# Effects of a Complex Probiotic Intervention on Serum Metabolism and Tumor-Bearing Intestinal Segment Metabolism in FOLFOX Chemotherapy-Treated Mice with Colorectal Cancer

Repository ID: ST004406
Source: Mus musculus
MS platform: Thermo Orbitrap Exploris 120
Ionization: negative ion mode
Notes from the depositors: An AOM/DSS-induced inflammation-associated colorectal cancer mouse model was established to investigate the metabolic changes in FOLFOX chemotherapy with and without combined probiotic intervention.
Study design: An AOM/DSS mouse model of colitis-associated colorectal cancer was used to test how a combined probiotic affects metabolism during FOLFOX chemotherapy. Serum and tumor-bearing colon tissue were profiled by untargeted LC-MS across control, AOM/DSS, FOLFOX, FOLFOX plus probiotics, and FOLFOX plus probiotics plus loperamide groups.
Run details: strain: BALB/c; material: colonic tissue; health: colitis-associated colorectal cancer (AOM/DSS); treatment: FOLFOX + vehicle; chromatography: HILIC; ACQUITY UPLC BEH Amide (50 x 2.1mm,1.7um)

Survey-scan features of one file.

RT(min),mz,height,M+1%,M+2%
1.61,304.095,2.3e5,-,-
1.61,294.077,2.1e5,-,-
1.61,202.053,1.5e5,-,-
1.62,176.038,1.1e6,-,-
1.62,869.673,1.1e6,55,-
1.62,847.641,1.1e6,50,41
1.62,872.648,7.6e5,61,-
1.62,180.027,5.7e5,-,-
1.62,285.206,3.9e5,-,-
1.62,818.594,3.8e5,75,-
1.62,406.197,3.0e5,-,-
1.62,283.190,3.0e5,-,-
1.62,844.613,2.9e5,-,-
1.62,276.071,2.8e5,-,-
1.62,405.186,2.3e5,-,-
1.62,215.032,1.8e5,-,-
1.62,185.038,1.8e5,-,-
1.62,403.083,1.8e5,-,-
1.62,446.181,1.8e5,-,-
1.62,195.810,1.5e5,-,-
1.63,871.688,8.8e5,45,13
1.63,172.097,8.5e5,-,-
1.63,102.031,7.4e5,-,-
1.63,764.597,4.0e5,-,-
1.63,442.173,2.6e5,-,-
1.63,469.192,2.5e5,-,-
1.63,867.656,2.1e5,56,-
1.63,197.807,2.0e5,-,-
1.63,196.001,1.9e5,-,-
1.63,183.002,1.9e5,-,-
1.63,227.201,1.7e5,-,-
1.63,114.936,1.5e5,-,-
1.65,333.111,1.5e6,14,-
1.65,199.037,1.4e6,8,34
1.65,396.107,5.3e5,-,-
1.65,273.006,3.6e5,-,-
1.65,324.122,3.1e5,-,-
1.65,247.054,2.2e5,-,-
1.65,369.088,2.0e5,-,-
1.65,843.658,2.0e5,-,-
1.65,277.050,1.8e5,-,-
1.65,113.024,1.8e5,-,-
1.65,794.593,1.4e5,-,-
1.66,791.578,4.5e5,-,-
1.66,163.061,3.7e5,-,-
1.66,354.039,3.1e5,-,-
1.66,365.232,2.9e5,-,-
1.66,841.642,2.0e5,71,-
1.66,279.083,1.9e5,-,-
1.66,208.061,1.8e5,-,-
1.66,817.597,1.7e5,-,-
1.66,332.075,1.6e5,-,-
1.67,766.567,1.1e6,49,17
1.67,144.030,6.7e5,-,-
1.67,815.626,3.6e5,52,-
1.67,240.035,3.5e5,-,-
1.67,295.061,2.9e5,-,-
1.67,627.406,2.8e5,-,-
1.67,600.388,2.6e5,-,-
1.67,408.189,2.1e5,-,-
1.67,817.641,2.0e5,-,-
1.67,435.208,2.0e5,-,-
1.67,293.065,2.0e5,-,-
1.67,449.252,1.7e5,-,-
1.68,151.039,1.4e6,7,-
1.68,107.050,4.3e5,-,-
1.68,372.212,2.9e5,-,-
1.68,561.341,2.5e5,-,-
1.68,811.467,2.2e5,-,-
1.68,823.514,2.2e5,80,-
1.68,413.275,2.2e5,-,-
1.68,588.359,2.0e5,-,-
1.68,182.012,1.9e5,-,-
1.68,525.364,1.8e5,-,-
1.68,778.569,1.5e5,-,-
1.69,792.583,9.9e5,52,-
1.69,84.620,6.7e5,-,-
1.69,142.050,4.6e5,-,-
1.69,741.544,3.6e5,-,-
1.69,248.012,3.3e5,-,-
1.69,226.030,3.0e5,-,-
1.69,865.505,2.7e5,57,-
1.69,929.563,1.9e5,-,-
1.69,158.082,1.7e5,-,-
1.69,187.097,1.7e5,-,-
1.70,787.595,1.5e6,43,-
1.70,115.040,1.2e6,-,-
1.70,382.080,1.0e6,12,-
1.70,253.049,5.9e5,-,-
1.70,790.570,5.7e5,-,-
1.70,381.096,4.9e5,-,-
1.70,364.069,4.4e5,-,-
1.70,148.043,4.2e5,-,-
1.70,296.099,3.6e5,-,-
1.70,853.605,3.6e5,52,-
1.70,390.194,3.2e5,-,-
1.70,795.494,3.1e5,53,66
1.70,381.114,3.1e5,-,-
1.70,275.031,2.8e5,-,-
1.70,228.027,2.7e5,-,-
1.70,272.056,2.6e5,-,-
1.70,219.977,2.0e5,-,-
1.70,112.015,1.8e5,-,-
1.70,828.620,1.5e5,-,-
1.71,763.553,1.5e6,-,-
1.71,453.153,6.5e5,-,-
1.71,327.134,5.4e5,-,-
1.71,892.619,4.8e5,44,-
1.71,822.511,3.8e5,-,-
1.71,849.531,3.4e5,58,-
1.71,838.485,3.2e5,55,48
1.71,214.108,2.3e5,-,-
1.71,197.056,2.2e5,-,-
1.71,837.595,2.1e5,-,-
1.71,813.465,1.8e5,-,-
1.71,891.569,1.7e5,-,-
1.71,616.469,1.6e5,-,-
1.72,155.001,1.4e6,-,-
1.72,735.519,8.9e5,50,-
1.72,88.004,6.2e5,-,-
1.72,142.025,4.4e5,-,-
1.72,81.949,3.6e5,-,-
1.72,518.360,3.4e5,-,-
1.72,151.061,3.2e5,-,-
1.72,84.951,3.0e5,-,-
1.72,775.594,2.8e5,-,-
1.72,288.618,1.5e5,-,-
1.72,82.060,1.5e5,-,-
1.72,820.544,1.5e5,-,-
1.73,800.589,1.5e6,45,15
1.73,361.124,1.1e6,18,-
1.73,84.620,1.1e6,-,-
1.73,803.589,9.2e5,46,-
1.73,762.540,7.4e5,-,-
1.73,289.067,6.4e5,-,-
1.73,843.583,5.9e5,46,-
1.73,805.600,5.7e5,48,48
1.73,84.732,4.4e5,-,-
1.73,859.556,3.9e5,44,-
1.73,875.574,3.5e5,47,-
1.73,97.040,2.2e5,-,-
1.73,845.556,1.8e5,-,-
1.73,149.045,1.6e5,-,-
1.74,747.563,7.6e5,46,-
1.74,83.025,6.1e5,-,-
1.74,687.549,5.1e5,42,-
1.74,80.965,4.9e5,-,-
1.74,366.134,3.7e5,-,-
1.74,110.975,2.8e5,-,-
1.74,786.574,2.6e5,-,-
1.74,846.559,2.4e5,-,-
1.74,835.512,1.9e5,-,-
1.74,216.123,1.8e5,-,-
1.74,161.035,1.5e5,-,-
1.76,979.629,1.1e6,57,28
1.76,146.028,8.3e5,-,-
1.76,492.344,6.5e5,35,-
1.76,392.181,5.0e5,-,-
1.76,162.022,3.7e5,-,-
1.76,626.344,3.7e5,35,-
1.76,138.055,3.1e5,-,-
1.76,371.243,3.0e5,-,-
1.76,455.176,2.9e5,-,-
1.77,233.029,8.9e5,-,-
1.77,490.329,7.5e5,22,-
1.77,605.319,5.9e5,40,-
1.77,578.300,5.5e5,31,30
1.77,148.007,5.3e5,-,-
1.77,335.022,4.7e5,-,-
1.77,95.025,4.0e5,-,-
1.77,455.110,3.8e5,-,-
1.77,733.548,3.8e5,40,-
1.77,350.996,3.2e5,-,-
1.77,929.514,3.0e5,52,-
1.77,564.365,2.4e5,-,-
1.77,235.973,2.4e5,-,-
1.77,154.050,2.4e5,-,-
1.77,315.037,2.2e5,-,-
1.77,213.087,1.9e5,-,-
1.77,248.972,1.7e5,-,-
1.77,434.237,1.6e5,-,-
1.77,294.112,1.5e5,-,-
1.78,156.990,1.7e6,-,-
1.78,869.552,1.4e6,48,23
1.78,905.515,1.3e6,55,-
1.78,555.136,7.2e5,-,-
1.78,359.066,5.9e5,-,-
1.78,313.041,5.9e5,-,-
1.78,177.040,5.2e5,-,-
1.78,362.041,4.9e5,-,-
1.78,340.060,4.8e5,-,-
1.78,893.550,3.9e5,-,-
1.78,469.091,3.7e5,-,-
1.78,159.029,3.6e5,-,-
1.78,454.118,3.3e5,-,-
1.78,376.096,3.3e5,-,-
1.78,378.015,3.1e5,-,-
1.78,183.027,2.8e5,-,-
1.78,375.041,2.7e5,-,-
1.78,468.107,2.6e5,-,-
1.78,299.046,2.5e5,-,-
1.78,540.164,2.5e5,-,-
1.78,315.020,2.3e5,-,-
1.78,549.290,2.3e5,-,-
1.78,451.080,2.1e5,-,-
1.78,895.566,2.0e5,-,-
1.78,933.545,1.9e5,-,-
1.79,229.155,1.8e6,13,-
1.79,488.313,9.2e5,27,-
1.79,740.369,8.9e5,42,-
1.79,528.308,7.9e5,37,-
1.79,98.394,6.6e5,-,-
1.79,867.537,5.7e5,46,-
1.79,485.090,3.9e5,-,-
1.79,742.384,3.7e5,-,-
1.79,656.338,3.4e5,-,-
1.79,388.178,3.4e5,-,-
1.79,527.310,2.7e5,-,-
1.79,158.061,2.7e5,-,-
1.79,143.991,2.2e5,-,-
1.79,727.411,2.0e5,-,-
1.79,365.013,1.9e5,-,-
1.79,389.289,1.7e5,-,-
1.79,114.936,1.7e5,-,-
1.79,241.046,1.7e5,-,-
1.79,565.265,1.6e5,-,-
1.79,476.312,1.5e5,-,-
1.80,275.022,1.6e6,-,-
1.80,538.349,1.4e6,25,-
1.80,907.530,1.3e6,52,-
1.80,79.957,1.0e6,-,-
1.80,654.323,9.3e5,36,-
1.80,293.175,9.0e5,25,-
1.80,386.075,7.2e5,-,-
1.80,73.029,6.9e5,-,-
1.80,547.274,6.7e5,30,-
1.80,226.082,5.7e5,-,-
1.80,725.397,5.7e5,37,-
1.80,486.297,4.7e5,-,-
1.80,563.248,4.5e5,-,-
1.80,526.295,4.2e5,-,-
1.80,121.029,4.1e5,-,-
1.80,520.256,3.5e5,-,-
1.80,286.103,3.5e5,-,-
1.80,541.324,3.5e5,-,-
1.80,536.230,3.0e5,-,-
1.80,86.024,2.4e5,-,-
1.80,546.316,2.0e5,-,-
1.80,99.021,2.0e5,-,-
1.80,396.135,1.6e5,-,-
1.81,578.344,1.5e6,31,-
1.81,98.395,1.5e6,-,-
1.81,98.506,7.1e5,-,-
1.81,544.300,7.0e5,-,-
1.81,925.602,6.8e5,49,-
1.81,913.575,6.1e5,49,-
1.81,967.549,5.4e5,51,-
1.81,243.134,4.6e5,-,-
1.81,134.047,4.6e5,-,-
1.81,927.615,4.4e5,-,-
1.81,111.947,4.1e5,-,-
1.81,560.274,4.1e5,-,-
1.81,98.171,3.9e5,-,-
1.81,554.302,3.4e5,-,-
1.81,843.537,3.3e5,52,-
1.81,693.380,3.1e5,-,-
1.81,423.154,2.9e5,-,-
1.81,653.340,2.9e5,-,-
1.81,630.384,2.5e5,-,-
1.81,983.522,2.3e5,-,-
1.81,104.034,2.2e5,-,-
1.81,970.523,2.1e5,-,-
1.81,98.282,1.9e5,-,-
1.81,166.062,1.8e5,-,-
1.81,640.345,1.6e5,-,-
1.82,247.111,1.4e6,-,-
1.82,450.297,1.1e6,22,-
1.82,109.040,7.5e5,-,-
1.82,899.588,7.0e5,53,-
1.82,871.527,5.0e5,55,-
1.82,525.293,4.9e5,-,-
1.82,581.320,3.6e5,-,-
1.82,148.040,2.6e5,-,-
1.82,636.423,2.2e5,-,-
1.82,308.000,1.9e5,-,-
1.82,72.009,1.9e5,-,-
1.82,350.057,1.5e5,-,-
1.83,181.000,1.5e6,-,-
1.83,190.017,4.8e5,-,-
1.83,499.277,4.4e5,-,-
1.83,518.284,4.3e5,-,-
1.83,268.030,3.0e5,-,-
1.83,112.040,2.9e5,-,-
1.83,534.258,2.8e5,-,-
1.83,448.281,2.4e5,-,-
1.83,443.173,2.1e5,-,-
1.83,263.076,2.0e5,-,-
1.84,666.315,1.7e6,29,-
1.84,1037.579,1.3e6,65,32
1.84,106.041,7.6e5,-,-
1.84,628.307,7.1e5,-,-
1.84,616.344,6.8e5,-,-
1.84,873.575,5.9e5,55,-
1.84,427.054,4.9e5,-,-
1.84,652.310,4.9e5,-,-
1.84,92.726,4.6e5,-,-
1.84,855.500,4.0e5,86,-
1.84,98.021,3.9e5,-,-
1.84,429.097,3.8e5,-,-
1.84,95.280,3.0e5,-,-
1.84,670.356,2.9e5,-,-
1.84,845.551,2.8e5,-,-
1.84,343.052,2.7e5,-,-
1.84,494.240,2.4e5,-,-
1.84,92.837,2.1e5,-,-
1.84,160.935,1.5e5,-,-
1.86,612.314,1.7e6,38,-
1.86,808.509,1.3e6,44,-
1.86,962.559,1.1e6,-,-
1.86,290.051,9.0e5,-,-
1.86,832.509,8.8e5,-,-
1.86,210.016,8.6e5,-,-
1.86,986.558,8.3e5,57,-
1.86,610.296,8.2e5,-,-
1.86,1009.548,6.7e5,71,-
1.86,699.382,5.3e5,-,-
1.86,608.391,5.3e5,43,-
1.86,90.059,5.3e5,-,-
1.86,626.269,5.2e5,-,-
1.86,205.028,3.9e5,-,-
1.86,488.090,3.9e5,-,-
1.86,1035.563,3.8e5,-,-
1.86,537.232,3.5e5,-,-
1.86,358.197,2.4e5,-,-
1.86,215.018,2.4e5,-,-
1.86,160.007,2.2e5,-,-
1.86,356.170,1.9e5,-,-
1.86,611.365,1.9e5,-,-
1.86,272.070,1.5e5,-,-
1.86,115.998,1.4e5,-,-
1.87,100.004,1.7e6,-,-
1.87,250.950,1.6e6,14,-
1.87,806.495,1.3e6,60,-
1.87,782.495,1.1e6,48,-
1.87,414.125,1.1e6,20,-
1.87,275.008,7.6e5,-,-
1.87,959.643,7.4e5,-,-
1.87,1011.562,6.8e5,-,-
1.87,272.040,6.6e5,-,-
1.87,531.244,6.6e5,-,-
1.87,1013.578,6.2e5,-,-
1.87,853.592,5.8e5,-,-
1.87,236.041,4.9e5,-,-
1.87,434.266,4.1e5,-,-
1.87,250.057,4.1e5,-,-
1.87,251.977,3.8e5,-,-
1.87,309.014,3.5e5,-,-
1.87,119.034,3.5e5,-,-
1.87,293.036,3.3e5,-,-
1.87,698.387,3.2e5,-,-
1.87,254.032,3.1e5,-,-
1.87,126.030,2.7e5,-,-
1.87,177.990,2.5e5,-,-
1.87,421.192,2.4e5,-,-
1.87,277.050,2.2e5,-,-
1.87,984.536,2.1e5,-,-
1.87,169.061,2.0e5,-,-
1.87,777.573,1.8e5,-,-
1.87,193.001,1.8e5,-,-
1.87,957.629,1.7e5,-,-
1.88,586.356,1.2e6,-,-
1.88,130.014,1.2e6,-,-
1.88,583.335,1.2e6,-,-
1.88,224.067,9.5e5,-,-
1.88,321.050,9.4e5,-,-
1.88,784.509,7.7e5,-,-
1.88,521.259,6.8e5,-,-
1.88,556.316,6.4e5,-,-
1.88,379.211,6.2e5,-,-
1.88,606.375,4.5e5,59,-
1.88,261.090,4.4e5,-,-
1.88,158.082,4.3e5,-,-
1.88,534.355,4.3e5,-,-
1.88,74.932,4.0e5,-,-
1.88,250.038,3.8e5,-,-
1.88,347.108,3.8e5,-,-
1.88,985.548,3.2e5,-,-
1.88,422.266,2.9e5,-,-
1.88,276.036,2.6e5,-,-
1.88,367.098,2.5e5,-,-
1.88,664.378,2.4e5,-,-
1.88,624.385,2.4e5,-,-
1.88,686.386,2.3e5,-,-
1.88,405.203,2.3e5,-,-
1.88,227.066,2.1e5,-,-
1.88,180.077,2.1e5,-,-
1.88,779.590,2.0e5,-,-
1.88,294.030,1.9e5,-,-
1.88,163.060,1.5e5,-,-
1.89,704.362,5.8e5,-,-
